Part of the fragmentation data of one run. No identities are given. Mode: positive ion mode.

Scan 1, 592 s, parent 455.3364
Dominant (above 50% of base peak) at m/z 201.112 311.256.
Intermediate (10-50%) at m/z 121.098 127.166 202.114 301.142 312.260 320.862 355.257 413.261 437.326 438.326 453.323 455.340.

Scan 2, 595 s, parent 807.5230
Dominant (above 50% of base peak) at m/z 807.521.
Intermediate (10-50%) at m/z 185.041 248.816 301.089 311.255 313.266 373.105 415.173 552.288 569.324 570.345 640.400 655.401 804.554.

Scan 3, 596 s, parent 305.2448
Dominant (above 50% of base peak) at m/z 305.246.
Minor (below 10%) at m/z 56.036 141.090 151.074 175.149 185.856 203.113 211.144 217.079 277.988 295.891 302.199 303.103 303.241.

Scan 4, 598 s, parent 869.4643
Dominant (above 50% of base peak) at m/z 869.466.
Intermediate (10-50%) at m/z 270.984 286.971 343.099 459.046 529.134 583.256 599.207 655.286 726.366 763.483 763.529 865.632 867.619.

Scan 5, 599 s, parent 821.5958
Dominant (above 50% of base peak) at m/z 821.595.
Minor (below 10%) at m/z 153.123 160.107 226.951 313.275 390.309 430.168 461.320 509.252 575.368 605.239 645.382 817.636 819.452.

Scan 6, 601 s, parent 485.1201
Dominant (above 50% of base peak) at m/z 172.115.
Intermediate (10-50%) at m/z 116.052 173.118 415.271 439.129 483.567.
Minor (below 10%) at m/z 137.144 414.271 441.133 442.121 482.258 482.531 483.364 483.534.

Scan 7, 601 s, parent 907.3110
Dominant (above 50% of base peak) at m/z 522.598.
Intermediate (10-50%) at m/z 172.114 413.263 414.260 485.119 488.117 523.600 631.356 634.871 763.483.
Minor (below 10%) at m/z 165.127 306.209 442.247 487.114.

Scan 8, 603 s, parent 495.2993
Dominant (above 50% of base peak) at m/z 495.300.
Minor (below 10%) at m/z 108.080 109.081 158.960 204.085 226.950 360.321 360.926 413.266 455.763 492.459 493.300 493.459 493.559.

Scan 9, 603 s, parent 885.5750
Dominant (above 50% of base peak) at m/z 495.299.
Intermediate (10-50%) at m/z 413.265 496.302.
Minor (below 10%) at m/z 301.136 302.145 414.267 415.273 494.564 495.566 497.309 498.306 575.261 885.568.

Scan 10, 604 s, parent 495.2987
Dominant (above 50% of base peak) at m/z 495.300.
Intermediate (10-50%) at m/z 328.081 360.314 397.334 413.268 414.270 415.272 462.761 492.450.
Minor (below 10%) at m/z 157.082 158.968 165.127 366.250 493.215.

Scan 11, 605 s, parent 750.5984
Dominant (above 50% of base peak) at m/z 413.266.
Intermediate (10-50%) at m/z 226.947 259.197 301.140 414.267 641.280.
Minor (below 10%) at m/z 109.102 125.096 189.015 289.134 340.103 516.336 517.354 618.353.

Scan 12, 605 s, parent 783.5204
Dominant (above 50% of base peak) at m/z 783.519.
Intermediate (10-50%) at m/z 226.952 243.086 301.089 315.104 373.108 385.177 443.180 497.308 511.247 597.346 611.373 651.356 781.500.

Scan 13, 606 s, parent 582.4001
Dominant (above 50% of base peak) at m/z 582.401.
Intermediate (10-50%) at m/z 579.254.
Minor (below 10%) at m/z 165.132 193.924 265.884 312.277 505.235 517.340 550.469 579.342 579.491 580.356 580.664 580.899.

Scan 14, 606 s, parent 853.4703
Dominant (above 50% of base peak) at m/z 853.471.
Intermediate (10-50%) at m/z 270.989 383.917 407.322 447.215 527.290 583.254 584.240 588.477 597.226 783.532 784.520 849.514 851.453.

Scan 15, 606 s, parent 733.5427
Dominant (above 50% of base peak) at m/z 733.540.
Intermediate (10-50%) at m/z 223.206 226.956 702.981 712.580 731.498.
Minor (below 10%) at m/z 162.112 220.940 222.232 249.104 294.953 567.232 616.206 729.469.

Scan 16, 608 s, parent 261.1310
Dominant (above 50% of base peak) at m/z 261.130.
Minor (below 10%) at m/z 187.126 198.152 212.161 241.171 245.228 259.110.

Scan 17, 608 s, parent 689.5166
Dominant (above 50% of base peak) at m/z 689.515.
Intermediate (10-50%) at m/z 155.102 686.497 687.471 687.523.
Minor (below 10%) at m/z 122.107 183.067 226.109 349.207 408.186 597.435 625.594 628.565 686.478.

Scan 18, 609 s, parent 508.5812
Dominant (above 50% of base peak) at m/z 508.582.
Intermediate (10-50%) at m/z 506.313.
Minor (below 10%) at m/z 135.078 207.100 213.063 222.134 254.285 341.304 394.831 441.297 491.397 505.294 505.423 506.571.

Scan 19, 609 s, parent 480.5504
Dominant (above 50% of base peak) at m/z 480.552.
Intermediate (10-50%) at m/z 210.179 260.882 403.355 413.276 425.274 426.387 429.144 439.130 477.241 477.338 478.444 478.725 478.786.

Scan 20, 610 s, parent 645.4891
Dominant (above 50% of base peak) at m/z 645.494.
Intermediate (10-50%) at m/z 643.550.
Minor (below 10%) at m/z 219.090 291.196 311.263 374.883 453.378 508.135 520.270 599.412 604.300 614.879 641.752 642.919.

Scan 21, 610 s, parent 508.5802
Dominant (above 50% of base peak) at m/z 508.582.
Intermediate (10-50%) at m/z 207.101.
Minor (below 10%) at m/z 387.808 431.147 445.161 445.369 449.370 467.798 491.403 492.551 505.297 506.401 506.525 506.876.

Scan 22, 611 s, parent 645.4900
Dominant (above 50% of base peak) at m/z 645.489.
Intermediate (10-50%) at m/z 643.296.
Minor (below 10%) at m/z 176.112 243.946 251.170 272.162 319.195 345.195 362.190 362.239 374.890 442.858 540.255 643.387.

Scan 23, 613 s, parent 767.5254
Dominant (above 50% of base peak) at m/z 767.528.
Intermediate (10-50%) at m/z 362.925 427.282 495.293 498.899 513.303 587.457 763.501 764.500 765.508.
Minor (below 10%) at m/z 313.272 430.914 498.310 566.887.

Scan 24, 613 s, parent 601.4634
Dominant (above 50% of base peak) at m/z 601.463.
Intermediate (10-50%) at m/z 226.953.
Minor (below 10%) at m/z 95.084 251.141 261.059 285.144 332.247 362.923 422.680 557.408 582.513 598.847 599.404 599.449.

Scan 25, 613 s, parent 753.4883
Dominant (above 50% of base peak) at m/z 753.491.
Intermediate (10-50%) at m/z 263.066 307.192 343.254 354.891 355.288 413.281 515.370 710.514 749.537 751.506.
Minor (below 10%) at m/z 365.196 369.201 648.206.

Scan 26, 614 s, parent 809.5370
Dominant (above 50% of base peak) at m/z 809.539.
Intermediate (10-50%) at m/z 301.089 313.275 563.466 564.463 565.469 807.515.
Minor (below 10%) at m/z 226.952 311.257 362.936 442.306 567.319 679.358 806.527.

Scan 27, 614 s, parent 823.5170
Dominant (above 50% of base peak) at m/z 823.515.
Intermediate (10-50%) at m/z 209.050 226.951 227.052 399.152 537.304 538.305 593.383 609.321 610.322 623.349 821.515.
Minor (below 10%) at m/z 400.177 693.370.

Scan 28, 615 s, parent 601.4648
Dominant (above 50% of base peak) at m/z 601.463.
Intermediate (10-50%) at m/z 184.892.
Minor (below 10%) at m/z 201.138 226.956 278.125 294.947 302.259 343.212 394.128 457.311 534.281 598.469 599.440 599.695.

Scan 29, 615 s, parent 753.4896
Dominant (above 50% of base peak) at m/z 753.490.
Intermediate (10-50%) at m/z 285.844 305.174 347.250 425.270 650.479 709.364 750.525 750.927 751.510.
Minor (below 10%) at m/z 325.275 730.469 749.566 750.295.

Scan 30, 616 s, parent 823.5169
Dominant (above 50% of base peak) at m/z 823.516.
Intermediate (10-50%) at m/z 226.952 609.327 610.329.
Minor (below 10%) at m/z 158.968 311.253 399.163 431.311 537.294 538.308 538.340 821.562 821.616 821.787.

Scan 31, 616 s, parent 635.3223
Dominant (above 50% of base peak) at m/z 635.323.
Intermediate (10-50%) at m/z 226.952 461.229 561.284 633.481.
Minor (below 10%) at m/z 362.926 430.915 498.896 533.254 562.292 563.299 564.304 590.277 633.344.

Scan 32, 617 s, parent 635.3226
Dominant (above 50% of base peak) at m/z 635.323.
Intermediate (10-50%) at m/z 362.926 561.283.
Minor (below 10%) at m/z 158.962 226.952 430.914 498.905 533.265 562.287 563.299 564.291 569.319 632.500 633.475.

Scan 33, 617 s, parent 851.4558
Dominant (above 50% of base peak) at m/z 851.454.
Intermediate (10-50%) at m/z 583.251 584.250 587.455 588.468 783.534 813.475.
Minor (below 10%) at m/z 313.173 497.302 589.471 595.220 715.390 814.482 849.552.

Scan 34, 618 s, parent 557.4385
Dominant (above 50% of base peak) at m/z 557.437.
Intermediate (10-50%) at m/z 215.143 465.360.
Minor (below 10%) at m/z 252.879 279.164 307.181 362.914 405.134 420.863 431.742 444.703 532.337 554.428 554.592.

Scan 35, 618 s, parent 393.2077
Dominant (above 50% of base peak) at m/z 393.207.
Intermediate (10-50%) at m/z 149.027 158.963 226.948.
Minor (below 10%) at m/z 145.099 159.124 161.181 173.134 231.101 243.213 257.170 295.193 351.259 354.182.

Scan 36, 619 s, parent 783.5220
Dominant (above 50% of base peak) at m/z 783.522.
Intermediate (10-50%) at m/z 497.308 569.329.
Minor (below 10%) at m/z 313.273 315.104 357.152 387.122 429.174 498.310 570.333 571.326 611.377 765.516 781.531.

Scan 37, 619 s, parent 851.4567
Dominant (above 50% of base peak) at m/z 851.453.
Intermediate (10-50%) at m/z 299.075 357.150 527.282 537.292 569.325 583.253 595.216 783.524 784.525 805.505 806.508 813.479.
Minor (below 10%) at m/z 549.252.

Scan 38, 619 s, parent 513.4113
Dominant (above 50% of base peak) at m/z 513.411.
Minor (below 10%) at m/z 107.968 123.114 167.020 226.955 239.145 277.143 343.108 381.298 405.313 453.768 510.590 511.257 511.359.

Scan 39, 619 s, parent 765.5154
Dominant (above 50% of base peak) at m/z 765.518.
Intermediate (10-50%) at m/z 226.950 291.189 495.290 497.309 509.268 763.494.
Minor (below 10%) at m/z 352.121 364.098 496.298 498.302 507.278 512.284 761.598.

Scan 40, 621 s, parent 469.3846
Dominant (above 50% of base peak) at m/z 469.384.
Intermediate (10-50%) at m/z 184.889 466.532 467.356 467.527.
Minor (below 10%) at m/z 171.082 210.165 217.126 222.971 278.217 297.135 303.065 433.439 466.365.

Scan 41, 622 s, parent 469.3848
Dominant (above 50% of base peak) at m/z 469.385.
Intermediate (10-50%) at m/z 466.534 467.347 467.535.
Minor (below 10%) at m/z 236.160 265.962 305.134 306.902 351.200 373.310 420.796 427.282 428.288 467.254.

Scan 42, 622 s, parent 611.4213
Dominant (above 50% of base peak) at m/z 611.424.
Intermediate (10-50%) at m/z 151.125 172.120 181.125 333.114 474.836 609.314 609.395.
Minor (below 10%) at m/z 103.039 146.115 150.124 226.136 406.219 422.259.

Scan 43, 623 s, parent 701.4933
Dominant (above 50% of base peak) at m/z 701.493.
Intermediate (10-50%) at m/z 158.962 217.103 226.953 430.913 698.617 699.402.
Minor (below 10%) at m/z 173.017 175.067 267.247 362.927 583.844 697.440 698.412.

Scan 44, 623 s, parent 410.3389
Dominant (above 50% of base peak) at m/z 410.338.
Intermediate (10-50%) at m/z 295.118 327.195 366.376.
Minor (below 10%) at m/z 197.131 243.141 268.259 278.280 344.178 367.379 392.234 392.801 408.207 408.404.

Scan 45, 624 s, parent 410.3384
Dominant (above 50% of base peak) at m/z 410.339.
Intermediate (10-50%) at m/z 371.148.
Minor (below 10%) at m/z 158.963 177.127 184.989 189.020 193.196 205.937 216.016 226.942 349.173 352.282 366.361 407.316.

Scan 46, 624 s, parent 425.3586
Dominant (above 50% of base peak) at m/z 425.359.
Intermediate (10-50%) at m/z 155.092.
Minor (below 10%) at m/z 156.132 169.081 169.197 173.085 184.073 186.144 199.999 269.229 338.172 345.694 409.076 423.249.

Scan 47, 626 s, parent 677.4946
Dominant (above 50% of base peak) at m/z 677.497.
Intermediate (10-50%) at m/z 228.076 508.138 675.423.
Minor (below 10%) at m/z 158.964 223.156 235.154 291.195 311.002 316.227 347.253 494.233 537.284 631.437.

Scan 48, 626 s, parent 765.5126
Dominant (above 50% of base peak) at m/z 765.513.
Intermediate (10-50%) at m/z 495.293 497.309.
Minor (below 10%) at m/z 226.950 311.257 313.273 362.929 498.305 498.894 511.289 610.370 702.877 761.568 763.495.

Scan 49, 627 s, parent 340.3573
Dominant (above 50% of base peak) at m/z 340.357.
Minor (below 10%) at m/z 107.968 157.971 160.082 196.084 235.127 236.148 240.267 249.139 273.089 273.188 338.344.

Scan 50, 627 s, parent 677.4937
Dominant (above 50% of base peak) at m/z 677.491.
Intermediate (10-50%) at m/z 200.946 226.955 263.127 613.328 675.437.
Minor (below 10%) at m/z 188.110 252.879 271.132 271.224 509.266 524.824 613.370 675.473.

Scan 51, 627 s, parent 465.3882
Dominant (above 50% of base peak) at m/z 463.281.
Intermediate (10-50%) at m/z 130.164 149.017 188.102 252.873 373.215 378.315 383.177 384.132 400.355 421.331 442.306 462.103 463.778.

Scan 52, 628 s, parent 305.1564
Dominant (above 50% of base peak) at m/z 305.158.
Intermediate (10-50%) at m/z 303.165.
Minor (below 10%) at m/z 113.057 149.024 158.968 174.149 221.995 235.125 238.909 265.227 284.101 293.872 303.107 303.140.

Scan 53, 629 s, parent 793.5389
Dominant (above 50% of base peak) at m/z 791.525.
Intermediate (10-50%) at m/z 252.882 309.240 388.852 495.283 496.288 497.296 573.189 708.477 727.459 747.504 789.469 793.530.
Minor (below 10%) at m/z 126.100.

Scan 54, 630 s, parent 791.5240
Dominant (above 50% of base peak) at m/z 791.529.
Intermediate (10-50%) at m/z 158.962 219.099 320.226 493.292 496.295 574.352 727.452.
Minor (below 10%) at m/z 153.094 226.148 491.278 498.908 579.203 591.482.

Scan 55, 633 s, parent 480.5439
Dominant (above 50% of base peak) at m/z 441.295.
Intermediate (10-50%) at m/z 235.129 256.260 438.186 442.297.
Minor (below 10%) at m/z 194.127 197.122 207.097 252.136 255.274 319.218 443.307 478.254 478.361.

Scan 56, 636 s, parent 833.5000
Dominant (above 50% of base peak) at m/z 765.510.
Intermediate (10-50%) at m/z 226.953 413.269 430.909 441.299 480.512 495.574 587.471 604.469 702.876 766.514 767.518 768.512 813.464.

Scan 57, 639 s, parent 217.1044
Dominant (above 50% of base peak) at m/z 217.105.
Minor (below 10%) at m/z 128.968 161.083 175.977 187.117 215.124.

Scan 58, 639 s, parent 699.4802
Dominant (above 50% of base peak) at m/z 699.482.
Intermediate (10-50%) at m/z 158.962 226.952 349.200 362.927 430.916 498.894.
Minor (below 10%) at m/z 273.187 335.880 357.267 357.297 420.110 501.837 697.469.

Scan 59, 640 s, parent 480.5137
Dominant (above 50% of base peak) at m/z 480.513.
Intermediate (10-50%) at m/z 256.266 441.299 442.302.
Minor (below 10%) at m/z 166.095 207.104 228.228 228.269 257.267 315.159 328.351 385.065 443.304 464.407.

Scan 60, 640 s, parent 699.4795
Dominant (above 50% of base peak) at m/z 699.480.
Intermediate (10-50%) at m/z 158.963 209.159 226.951 331.174 349.196 362.924 430.915 697.440.
Minor (below 10%) at m/z 486.292 497.748 633.490 696.431 696.575.

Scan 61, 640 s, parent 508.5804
Dominant (above 50% of base peak) at m/z 508.581.
Intermediate (10-50%) at m/z 441.302 506.469.
Minor (below 10%) at m/z 139.069 158.966 228.024 256.302 261.097 283.919 371.165 442.305 465.379 474.549 505.512.

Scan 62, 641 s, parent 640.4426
Dominant (above 50% of base peak) at m/z 640.446.
Intermediate (10-50%) at m/z 569.316 574.380 637.372 637.469 637.558 638.536.
Minor (below 10%) at m/z 189.105 228.023 295.193 309.201 474.250 506.322 574.452.

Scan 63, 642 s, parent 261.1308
Dominant (above 50% of base peak) at m/z 261.130.
Minor (below 10%) at m/z 152.115 165.915 187.055 217.085 235.195 241.271 259.082 259.131 259.174 259.274.

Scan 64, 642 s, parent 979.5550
Dominant (above 50% of base peak) at m/z 911.570.
Intermediate (10-50%) at m/z 657.345 912.573 913.578.
Minor (below 10%) at m/z 226.950 294.958 634.888 658.341 910.538 914.559 914.600 934.554 975.558 979.556.

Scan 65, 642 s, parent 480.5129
Dominant (above 50% of base peak) at m/z 480.514.
Intermediate (10-50%) at m/z 256.264 441.296 442.301.
Minor (below 10%) at m/z 170.113 175.138 177.130 179.108 206.044 228.228 319.223 360.031 457.026 477.306.

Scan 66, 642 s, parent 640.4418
Dominant (above 50% of base peak) at m/z 640.445.
Intermediate (10-50%) at m/z 287.178 569.321 637.398 638.486.
Minor (below 10%) at m/z 169.047 273.138 278.178 283.263 380.347 390.316 518.342 606.371 637.483.

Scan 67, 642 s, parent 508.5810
Dominant (above 50% of base peak) at m/z 508.580.
Intermediate (10-50%) at m/z 228.103 441.297 506.465.
Minor (below 10%) at m/z 195.124 235.021 242.292 254.280 276.266 301.125 387.334 442.302 506.561 507.045.

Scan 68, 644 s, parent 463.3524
Dominant (above 50% of base peak) at m/z 463.353.
Intermediate (10-50%) at m/z 149.021 167.043 279.161 388.353 418.655 460.383 461.486.
Minor (below 10%) at m/z 144.077 193.122 282.884 407.226 432.925 434.459.

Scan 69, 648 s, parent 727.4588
Dominant (above 50% of base peak) at m/z 727.460.
Intermediate (10-50%) at m/z 115.935 203.062 226.945 251.129 271.149 493.133 497.416 537.220 551.690 592.819 639.445 652.394 685.435.

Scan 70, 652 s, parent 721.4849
Dominant (above 50% of base peak) at m/z 721.483.
Intermediate (10-50%) at m/z 495.292 718.812 719.496.
Minor (below 10%) at m/z 202.076 235.200 252.877 277.156 362.926 446.854 467.264 468.262 699.019 719.823.

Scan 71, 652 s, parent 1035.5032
Dominant (above 50% of base peak) at m/z 1035.501.
Intermediate (10-50%) at m/z 362.924.
Minor (below 10%) at m/z 105.067 161.040 268.957 280.146 281.153 410.187 451.363 454.230 457.400 522.619 784.541 804.788.

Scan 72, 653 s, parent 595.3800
Dominant (above 50% of base peak) at m/z 595.377.
Intermediate (10-50%) at m/z 211.095 253.878 287.158 320.864 593.273 593.403.
Minor (below 10%) at m/z 137.095 274.165 352.902 393.883 430.849 481.315 500.946.

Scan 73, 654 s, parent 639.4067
Dominant (above 50% of base peak) at m/z 639.406.
Intermediate (10-50%) at m/z 150.021 158.963 203.110 283.266 333.945 569.309.
Minor (below 10%) at m/z 179.101 285.024 363.929 397.184 430.853 595.340 636.429.

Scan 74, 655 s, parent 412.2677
Dominant (above 50% of base peak) at m/z 244.081 412.268.
Intermediate (10-50%) at m/z 246.075 410.296.
Minor (below 10%) at m/z 245.077 249.064 276.974 279.929 305.902 368.386 371.173 380.389 409.766 410.752.

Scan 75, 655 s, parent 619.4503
Dominant (above 50% of base peak) at m/z 619.450.
Intermediate (10-50%) at m/z 173.079 226.952 238.124 267.032 287.107 293.128 311.255 358.348 405.260 447.310 616.518 617.411 617.450.

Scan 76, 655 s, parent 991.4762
Dominant (above 50% of base peak) at m/z 991.484.
Intermediate (10-50%) at m/z 226.950.
Minor (below 10%) at m/z 184.886 224.080 268.957 346.227 523.620 585.369 695.503 722.494 824.518 825.534 888.808 989.690.

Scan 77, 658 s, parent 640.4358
Dominant (above 50% of base peak) at m/z 637.430 640.429.
Intermediate (10-50%) at m/z 226.954 273.122 276.136 371.333 381.065 474.341 498.294 507.905 569.310 637.362 637.958 638.686.

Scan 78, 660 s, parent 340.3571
Dominant (above 50% of base peak) at m/z 340.354.
Minor (below 10%) at m/z 102.090 134.999 149.097 227.218 240.254 310.690 337.268.

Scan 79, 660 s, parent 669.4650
Dominant (above 50% of base peak) at m/z 669.470.
Intermediate (10-50%) at m/z 111.117 158.966 226.947 362.928 666.995 667.395 667.466 667.554.
Minor (below 10%) at m/z 173.090 208.156 292.961 363.931 459.326.

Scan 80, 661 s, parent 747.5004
Dominant (above 50% of base peak) at m/z 747.502.
Intermediate (10-50%) at m/z 469.278.
Minor (below 10%) at m/z 285.241 321.178 335.259 429.289 492.549 519.291 520.292 521.299 571.570 744.831 745.562 745.848.

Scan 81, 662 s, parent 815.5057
Dominant (above 50% of base peak) at m/z 747.503 748.502 815.513.
Intermediate (10-50%) at m/z 132.981 148.044 447.288 451.402 455.323 469.282 519.295 603.336 749.502 750.526 770.491.

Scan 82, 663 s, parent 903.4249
Dominant (above 50% of base peak) at m/z 903.425.
Minor (below 10%) at m/z 128.939 226.953 265.966 319.209 438.498 441.304 455.306 566.882 634.882 636.401 895.396 899.522 901.610.

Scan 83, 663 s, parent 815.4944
Dominant (above 50% of base peak) at m/z 747.502.
Intermediate (10-50%) at m/z 226.952 748.504 749.514.
Minor (below 10%) at m/z 95.051 256.975 453.272 469.274 489.339 519.293 522.606 573.203 609.817 813.559.

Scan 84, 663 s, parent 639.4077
Dominant (above 50% of base peak) at m/z 636.426 639.408.
Intermediate (10-50%) at m/z 553.290 569.439 570.462 616.558 637.431.
Minor (below 10%) at m/z 122.101 179.146 207.101 250.187 360.276 420.237 634.788.

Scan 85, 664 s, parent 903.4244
Dominant (above 50% of base peak) at m/z 903.431.
Intermediate (10-50%) at m/z 226.952 362.924 399.349 430.915 455.315 498.900 585.273 634.886 661.303 838.554 899.518 900.478 900.604.

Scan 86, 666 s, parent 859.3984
Dominant (above 50% of base peak) at m/z 859.399.
Intermediate (10-50%) at m/z 226.950 438.499.
Minor (below 10%) at m/z 362.923 441.291 839.424 841.508 855.644 856.289 856.524 856.681 857.532 857.649 857.734.

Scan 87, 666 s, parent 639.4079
Dominant (above 50% of base peak) at m/z 636.422 639.409.
Intermediate (10-50%) at m/z 363.927 396.215 569.453 570.462 636.520 637.427.
Minor (below 10%) at m/z 213.095 362.929 506.328 507.121 569.305 637.519.

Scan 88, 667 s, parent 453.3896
Dominant (above 50% of base peak) at m/z 453.393.
Minor (below 10%) at m/z 181.120 184.868 187.039 226.253 240.940 265.042 282.322 293.244 315.151 385.189 387.326 397.791 451.226.

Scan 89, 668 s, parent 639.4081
Dominant (above 50% of base peak) at m/z 636.425 639.407.
Intermediate (10-50%) at m/z 162.120 200.955 297.180 353.138 396.231 569.316 569.441 591.303 635.427 636.519 637.429 637.520.

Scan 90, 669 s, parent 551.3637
Dominant (above 50% of base peak) at m/z 551.365.
Intermediate (10-50%) at m/z 481.261 497.280.
Minor (below 10%) at m/z 251.022 254.283 441.220 498.283 508.274 531.447 540.325 548.366 548.449 548.607 548.866.

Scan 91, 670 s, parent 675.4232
Dominant (above 50% of base peak) at m/z 675.420.
Intermediate (10-50%) at m/z 119.085 147.118 164.920 634.407 671.466 673.266 673.498.
Minor (below 10%) at m/z 123.123 189.127 235.135 261.057 645.423 673.387.

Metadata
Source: Cyanobacteria
Acquired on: maXis
Preparation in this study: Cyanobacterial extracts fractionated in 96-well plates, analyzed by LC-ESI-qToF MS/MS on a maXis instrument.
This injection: method: LC-ESI-qToF MS/MS, maXis
Dataset: Cyanobacteria
